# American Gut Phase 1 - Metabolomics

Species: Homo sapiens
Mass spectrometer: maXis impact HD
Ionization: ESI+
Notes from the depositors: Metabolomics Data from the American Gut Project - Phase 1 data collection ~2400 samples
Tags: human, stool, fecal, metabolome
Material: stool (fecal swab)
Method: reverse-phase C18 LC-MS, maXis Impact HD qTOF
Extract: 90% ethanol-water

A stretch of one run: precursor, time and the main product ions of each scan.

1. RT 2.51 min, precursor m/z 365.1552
120.049 3; 134.098 4; 143.075 4; 160.041 4; 162.033 3; 166.029 3; 174.053 3; 189.038 3; 205.091 3; 233.043 2; 249.133 3; 257.099 4; 262.153 3; 263.027 3; 269.077 5; 274.069 2; 319.166 2; 327.210 3; 339.050 3; 362.712 4; 363.174 11; 365.157 100

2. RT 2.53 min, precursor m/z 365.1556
305.159 10; 363.161 100; 365.157 80

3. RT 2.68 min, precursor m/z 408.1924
114.035 4; 147.087 3; 160.042 7; 164.107 4; 174.059 6; 175.083 4; 189.066 6; 218.092 4; 227.118 4; 228.054 5; 230.137 10; 231.143 6; 307.114 6; 323.194 7; 324.139 22; 333.090 3; 349.183 62; 350.186 9; 371.213 7; 389.244 6; 406.230 5; 408.193 100

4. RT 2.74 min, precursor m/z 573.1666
198.058 21; 216.067 30; 248.140 38; 276.129 44; 294.124 93; 324.138 83; 349.117 50; 372.101 42; 379.131 25; 389.113 64; 390.125 23; 410.217 100; 416.087 74; 430.141 57; 433.100 42; 438.215 30; 451.115 30; 466.210 56; 488.202 50; 504.171 36; 510.200 47; 548.150 74

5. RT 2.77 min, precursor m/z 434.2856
89.059 35; 133.085 38; 177.111 16; 221.137 5; 415.253 100; 416.256 19; 417.259 6; 432.280 31

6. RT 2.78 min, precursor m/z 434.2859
89.059 25; 133.085 36; 177.112 21; 221.137 6; 265.164 4; 371.227 4; 415.253 100; 416.257 23; 432.279 33

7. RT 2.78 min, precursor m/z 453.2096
393.210 12; 451.215 100; 453.210 57

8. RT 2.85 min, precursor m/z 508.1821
99.090 20; 106.064 44; 115.085 8; 117.103 19; 128.052 6; 143.081 7; 147.094 5; 174.057 23; 175.084 12; 189.067 7; 248.138 11; 276.134 29; 277.135 6; 279.114 7; 307.113 15; 324.137 100; 325.140 12; 350.117 22; 438.216 22; 448.201 14; 466.215 32; 467.217 8

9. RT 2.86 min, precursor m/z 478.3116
89.059 45; 133.085 48; 177.111 22; 221.138 7; 459.280 100; 460.282 24; 461.285 5; 476.305 53

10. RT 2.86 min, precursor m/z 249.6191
139.051 25; 145.016 11; 146.018 12; 155.974 6; 161.063 34; 163.029 25; 174.065 6; 175.092 6; 181.041 8; 183.076 40; 189.041 27; 196.084 14; 205.039 6; 205.089 54; 207.022 7; 207.053 54; 218.098 10; 221.071 6; 227.103 100; 233.068 35; 240.115 7; 248.090 6

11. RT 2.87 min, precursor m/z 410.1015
111.994 14; 117.104 13; 128.052 16; 129.027 22; 132.047 11; 151.056 12; 160.040 47; 173.068 20; 174.057 33; 221.031 14; 236.154 13; 253.055 11; 271.094 12; 271.971 11; 297.138 13; 330.009 13; 348.103 27; 364.833 11; 392.089 100; 393.090 13; 394.074 12; 410.096 25

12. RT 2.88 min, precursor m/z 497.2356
437.238 10; 495.241 100; 497.233 62

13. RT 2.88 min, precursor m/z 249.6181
118.065 7; 130.995 8; 142.044 7; 145.018 15; 148.055 20; 161.018 11; 161.064 32; 163.028 44; 164.030 10; 174.069 18; 175.060 7; 183.077 34; 185.082 7; 189.038 16; 193.071 11; 205.089 90; 207.051 28; 209.047 12; 227.103 100; 229.100 9; 233.070 34; 247.000 11

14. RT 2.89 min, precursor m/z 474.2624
89.059 28; 133.085 35; 177.111 18; 221.137 5; 459.280 100; 460.282 15

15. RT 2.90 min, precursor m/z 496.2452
151.087 5; 175.087 2; 210.956 2; 235.004 3; 262.135 3; 262.996 3; 272.993 2; 280.115 4; 299.028 3; 300.034 2; 319.070 3; 325.131 2; 371.162 2; 389.181 2; 392.104 3; 394.099 2; 405.088 2; 431.662 3; 437.235 30; 438.242 5; 474.402 2; 496.243 100

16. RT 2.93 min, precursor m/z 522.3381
87.044 5; 89.059 49; 133.085 45; 177.111 19; 221.137 7; 265.164 5; 503.305 100; 504.310 23; 505.311 5; 520.332 93; 522.340 6

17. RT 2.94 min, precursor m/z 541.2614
115.086 2; 129.062 1; 160.039 1; 163.085 1; 187.142 1; 207.077 1; 218.203 1; 233.166 1; 260.791 1; 277.101 1; 314.933 1; 365.108 1; 371.086 1; 410.087 2; 448.218 1; 459.133 1; 485.358 1; 498.204 1; 504.499 1; 538.749 2; 539.256 3; 541.263 100

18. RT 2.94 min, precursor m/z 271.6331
99.994 6; 125.038 7; 143.001 9; 145.015 18; 155.061 7; 156.011 7; 160.054 7; 161.065 29; 183.079 17; 189.042 22; 196.082 11; 207.052 38; 218.095 15; 227.066 8; 227.103 29; 233.068 48; 234.068 7; 240.111 9; 249.006 8; 249.116 100; 251.078 51; 263.111 6

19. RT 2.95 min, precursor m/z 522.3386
89.059 29; 133.085 34; 177.111 17; 221.137 5; 503.306 100; 504.310 21; 505.311 5; 520.332 96; 522.340 5

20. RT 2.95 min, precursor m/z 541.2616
120.083 2; 132.040 2; 136.075 2; 138.052 1; 157.048 1; 173.087 2; 181.024 2; 204.084 1; 205.087 1; 213.122 2; 264.089 1; 282.145 2; 462.959 2; 479.512 1; 481.254 1; 482.264 2; 499.015 2; 501.065 2; 510.984 1; 523.182 2; 539.266 19; 541.262 100

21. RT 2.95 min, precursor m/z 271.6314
108.042 11; 145.016 14; 156.006 9; 161.062 29; 163.026 23; 163.062 7; 181.046 8; 183.075 19; 189.042 33; 196.086 26; 205.089 25; 207.054 45; 218.098 13; 223.055 9; 224.104 7; 227.103 33; 233.071 21; 249.116 100; 250.124 14; 251.079 47; 252.088 9; 259.084 11

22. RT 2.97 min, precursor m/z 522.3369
89.060 44; 90.062 4; 133.085 48; 177.112 23; 221.136 5; 503.306 100; 504.309 23; 505.307 5; 520.334 89; 522.335 4

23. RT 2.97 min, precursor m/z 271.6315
85.100 13; 92.046 14; 95.091 13; 139.051 20; 141.046 16; 145.015 55; 161.069 17; 163.027 61; 174.071 24; 181.056 19; 189.041 33; 205.090 17; 207.052 41; 213.091 18; 218.098 40; 227.103 57; 227.164 14; 233.071 94; 240.111 16; 249.118 100; 251.079 59; 256.097 12

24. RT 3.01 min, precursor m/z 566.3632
89.059 39; 133.085 34; 177.111 16; 547.331 69; 548.336 20; 564.359 100; 566.368 7

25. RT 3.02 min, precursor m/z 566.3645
89.059 36; 133.085 38; 177.110 15; 221.137 5; 547.333 66; 548.335 14; 564.359 100; 566.365 7

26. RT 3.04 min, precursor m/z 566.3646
89.059 33; 133.085 36; 177.111 16; 221.136 7; 547.333 75; 548.335 18; 564.359 100; 566.366 6

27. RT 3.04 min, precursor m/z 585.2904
525.287 12; 526.291 7; 583.294 100; 585.288 49

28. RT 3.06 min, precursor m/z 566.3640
89.059 39; 133.085 37; 177.110 20; 221.138 6; 547.333 68; 548.335 17; 564.357 100; 566.361 5

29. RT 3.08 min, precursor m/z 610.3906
89.058 20; 133.085 23; 177.111 8; 591.359 43; 592.361 12; 608.384 100; 610.392 6

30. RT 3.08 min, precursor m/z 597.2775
79.002 3; 89.060 4; 106.062 3; 132.079 2; 133.084 3; 134.088 3; 160.040 3; 181.034 2; 240.912 2; 269.157 2; 281.084 3; 333.035 2; 361.686 2; 395.310 3; 481.256 2; 539.268 17; 540.273 7; 551.154 3; 555.171 2; 594.367 2; 595.356 3; 597.273 100

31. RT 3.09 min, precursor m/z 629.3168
105.031 3; 164.068 3; 194.093 3; 254.090 3; 262.883 3; 282.106 3; 310.186 3; 315.157 5; 333.084 3; 378.093 3; 386.156 4; 418.022 3; 435.169 3; 451.295 3; 476.174 3; 479.673 3; 502.273 3; 568.742 4; 569.231 4; 585.278 5; 627.307 3; 629.314 100

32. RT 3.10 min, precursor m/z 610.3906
89.059 27; 133.085 29; 177.112 12; 591.359 42; 592.361 12; 608.386 100; 610.389 9

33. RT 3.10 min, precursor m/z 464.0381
92.050 10; 107.085 8; 122.060 19; 123.065 6; 132.098 5; 136.033 6; 138.051 11; 152.070 46; 153.078 12; 154.048 5; 161.001 7; 184.042 30; 198.083 6; 227.044 5; 231.036 6; 275.207 5; 336.079 6; 351.098 7; 384.087 61; 385.087 8; 437.808 6; 464.039 100

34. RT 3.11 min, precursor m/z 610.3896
89.059 18; 133.085 21; 177.111 10; 591.359 43; 592.362 13; 608.385 100; 610.391 7

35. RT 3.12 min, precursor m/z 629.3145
569.317 15; 570.315 7; 627.321 100; 629.317 71

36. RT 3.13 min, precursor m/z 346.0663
85.025 8; 95.090 9; 116.076 7; 130.049 61; 132.085 8; 165.057 8; 173.158 7; 188.980 7; 204.959 8; 217.024 100; 218.026 11; 219.019 7; 228.036 7; 242.137 7; 248.990 7; 264.091 7; 267.003 7; 290.080 7; 296.114 9; 315.165 8; 344.201 12; 346.063 20

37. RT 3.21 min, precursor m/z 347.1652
85.028 9; 86.092 9; 89.058 15; 121.084 7; 128.046 7; 146.030 7; 148.089 9; 151.040 7; 190.963 8; 202.016 8; 217.026 7; 235.957 7; 264.874 7; 267.099 7; 284.878 9; 286.163 8; 287.950 7; 299.038 14; 301.131 11; 328.146 10; 345.663 11; 347.169 100

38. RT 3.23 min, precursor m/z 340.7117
80.054 11; 87.044 4; 89.059 100; 90.063 5; 102.067 32; 124.079 15; 133.085 77; 146.093 7; 155.100 16; 164.102 7; 177.111 27; 221.141 7

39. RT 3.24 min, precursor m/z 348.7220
80.054 14; 89.059 100; 102.066 13; 124.081 13; 133.085 94; 134.088 12; 144.077 19; 146.094 6; 151.096 10; 155.097 26; 166.088 20; 177.114 44; 188.105 15; 219.114 7; 221.139 7; 232.130 8; 243.149 10; 265.139 6; 266.171 6; 286.080 6; 340.209 16; 347.169 7

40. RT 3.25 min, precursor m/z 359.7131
89.059 100; 90.060 10; 133.086 63; 144.076 46; 166.090 52; 177.111 37; 178.116 7; 188.104 46; 210.117 24; 211.120 8; 217.108 9; 221.136 14; 227.103 7; 232.127 22; 254.143 18; 277.094 9; 283.173 9; 337.669 11; 340.719 11; 351.199 57; 351.701 11; 352.209 11

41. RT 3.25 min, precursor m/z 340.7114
80.054 22; 89.059 100; 102.067 17; 107.070 4; 124.080 22; 133.085 79; 134.090 5; 146.091 5; 155.099 7; 167.058 8; 168.107 6; 177.111 33; 185.072 9; 195.055 7; 199.129 4; 213.063 12; 221.135 6

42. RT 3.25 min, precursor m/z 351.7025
87.042 7; 89.059 100; 112.896 4; 116.074 5; 133.089 22; 134.087 11; 144.077 60; 146.030 5; 166.091 28; 175.090 7; 177.111 18; 188.105 21; 221.135 7; 221.153 6; 263.148 4; 287.158 6; 288.000 4; 293.055 4; 307.146 5; 309.199 6; 328.159 4; 339.979 4

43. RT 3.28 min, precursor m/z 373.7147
87.046 7; 89.059 100; 90.062 13; 122.063 6; 133.085 71; 134.084 10; 144.074 17; 166.088 37; 168.102 7; 170.059 14; 175.096 6; 177.109 38; 178.111 10; 179.120 10; 188.102 52; 210.115 12; 221.135 11; 232.126 8; 283.177 7; 331.166 6; 349.719 7; 355.951 7

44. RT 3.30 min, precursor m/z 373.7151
87.043 8; 89.058 100; 90.062 19; 131.073 6; 133.085 47; 134.088 16; 144.077 68; 155.098 6; 166.089 50; 170.061 5; 177.113 23; 188.104 71; 210.114 17; 221.130 11; 227.963 5; 255.004 5; 283.165 5; 298.078 6; 309.962 6; 316.991 5; 361.060 5; 373.710 8

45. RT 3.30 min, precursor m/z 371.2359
80.054 9; 87.045 10; 89.059 100; 102.066 5; 131.068 5; 133.085 100; 142.094 7; 144.077 26; 155.099 30; 164.103 9; 166.092 18; 177.111 37; 188.102 20; 199.124 8; 210.116 7; 221.133 17; 239.148 7; 243.153 6; 265.160 9; 362.222 11; 363.219 5; 369.192 8

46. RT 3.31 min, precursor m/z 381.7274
87.042 9; 89.059 100; 124.080 7; 133.085 90; 144.077 49; 166.089 61; 177.079 8; 177.111 43; 178.113 6; 188.103 54; 189.102 6; 199.119 7; 210.115 37; 221.140 26; 232.134 13; 233.070 16; 254.140 23; 362.218 7; 362.725 15; 373.212 71; 373.715 16; 374.214 9

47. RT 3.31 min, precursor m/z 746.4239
207.051 2; 209.091 2; 248.133 2; 287.072 2; 308.148 2; 337.096 2; 424.138 2; 425.150 3; 432.050 2; 464.204 2; 477.061 2; 642.495 2; 644.028 3; 665.988 3; 673.254 2; 679.207 3; 700.273 3; 722.873 2; 742.469 5; 743.479 4; 744.670 2; 746.425 100

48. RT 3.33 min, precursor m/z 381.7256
80.053 8; 89.059 100; 92.047 11; 102.067 10; 124.079 9; 133.084 44; 144.080 11; 146.091 7; 166.091 25; 173.080 10; 177.108 13; 188.104 17; 210.118 18; 220.085 9; 232.129 8; 251.058 7; 262.130 10; 331.237 8; 351.179 7; 361.035 6; 373.216 12; 373.720 6

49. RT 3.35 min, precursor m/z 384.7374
80.053 19; 87.041 7; 89.059 78; 102.066 19; 124.080 27; 133.085 100; 134.090 11; 146.095 5; 155.100 19; 168.110 5; 175.100 5; 177.111 30; 178.111 4; 199.127 12; 221.136 10

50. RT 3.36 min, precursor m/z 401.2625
89.059 79; 91.081 12; 133.085 100; 134.089 15; 155.097 17; 166.088 52; 177.113 49; 188.103 50; 199.124 32; 207.051 11; 210.114 26; 232.128 21; 233.066 13; 243.151 26; 251.079 12; 265.163 17; 381.697 13; 384.239 19; 384.738 15; 391.185 11; 395.226 12; 399.210 11

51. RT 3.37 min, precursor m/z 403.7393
89.058 100; 90.060 11; 133.085 90; 144.076 28; 151.064 13; 166.090 35; 173.077 14; 177.111 35; 178.112 9; 188.102 37; 195.092 15; 210.118 62; 221.135 14; 232.128 35; 254.141 27; 265.161 11; 373.218 17; 384.240 21; 384.738 10; 395.229 44; 395.724 11; 402.213 10

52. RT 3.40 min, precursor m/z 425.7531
89.059 100; 122.065 6; 131.067 10; 133.085 85; 144.075 20; 166.090 51; 177.110 39; 188.103 37; 195.126 8; 199.123 13; 210.114 31; 221.139 13; 232.132 29; 254.141 22; 276.158 10; 298.169 7; 392.089 17; 406.250 12; 406.749 16; 414.764 18; 417.241 78; 417.742 42

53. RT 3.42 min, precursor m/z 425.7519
89.058 100; 133.086 52; 144.076 22; 144.169 7; 160.040 15; 161.067 8; 166.089 40; 173.080 9; 175.095 7; 177.112 14; 188.103 22; 199.125 7; 210.115 24; 232.130 10; 276.154 8; 348.101 10; 373.221 11; 392.085 11; 406.240 17; 414.750 7; 417.240 51; 417.737 22

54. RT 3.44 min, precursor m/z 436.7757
80.055 10; 89.059 98; 102.067 13; 124.080 11; 133.085 100; 134.089 6; 144.076 19; 155.100 18; 166.089 21; 175.095 5; 177.112 74; 188.100 18; 195.120 6; 199.125 34; 210.114 13; 221.138 40; 243.152 13; 265.161 10; 287.180 6; 428.264 10; 428.771 8; 435.226 21

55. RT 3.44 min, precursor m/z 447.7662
89.058 100; 102.068 14; 107.067 16; 124.078 11; 133.085 89; 134.088 15; 144.075 32; 166.090 81; 177.110 46; 188.102 42; 210.115 29; 221.133 18; 232.130 32; 243.151 27; 251.086 16; 254.144 31; 428.264 16; 428.770 13; 436.781 12; 439.253 91; 439.755 59; 446.216 10

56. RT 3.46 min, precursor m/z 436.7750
80.053 5; 89.060 100; 90.061 5; 102.067 9; 131.068 9; 133.084 59; 146.095 9; 155.100 34; 162.083 8; 166.088 6; 177.111 33; 188.102 9; 199.125 27; 210.117 8; 221.138 19; 222.137 6; 232.133 6; 254.129 6; 265.169 12; 309.199 6; 406.747 7; 435.220 12

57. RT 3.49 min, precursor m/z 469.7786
89.059 73; 106.063 6; 133.085 100; 144.075 26; 166.094 33; 177.111 45; 188.102 19; 210.113 10; 221.137 21; 231.119 6; 232.129 35; 243.149 8; 254.144 27; 276.150 10; 309.190 8; 391.165 7; 439.254 10; 450.279 14; 450.776 13; 458.792 9; 461.267 39; 461.769 22

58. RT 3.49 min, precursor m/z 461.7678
89.059 100; 90.064 8; 102.066 8; 103.037 6; 117.092 6; 124.082 9; 133.084 65; 134.090 6; 144.075 18; 155.097 12; 166.088 42; 177.109 29; 188.102 21; 199.118 7; 210.114 16; 221.137 22; 232.130 8; 243.152 10; 254.141 10; 265.149 6; 309.191 8; 459.256 6

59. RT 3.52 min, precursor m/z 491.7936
89.059 100; 131.072 8; 133.085 69; 144.079 19; 166.088 15; 177.115 25; 188.102 21; 199.128 8; 210.117 20; 221.137 30; 232.128 18; 243.158 10; 254.146 7; 265.164 7; 276.152 16; 298.167 13; 472.787 9; 480.803 20; 481.307 12; 483.279 32; 483.783 9; 484.278 7

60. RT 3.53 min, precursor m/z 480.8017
87.041 8; 89.059 91; 90.063 7; 117.093 7; 124.081 6; 133.085 100; 134.088 8; 144.076 15; 155.097 11; 166.089 30; 175.096 7; 177.112 50; 188.100 18; 199.124 22; 210.116 12; 221.138 30; 232.129 9; 243.153 10; 265.165 10; 353.211 7; 472.289 10; 479.245 41
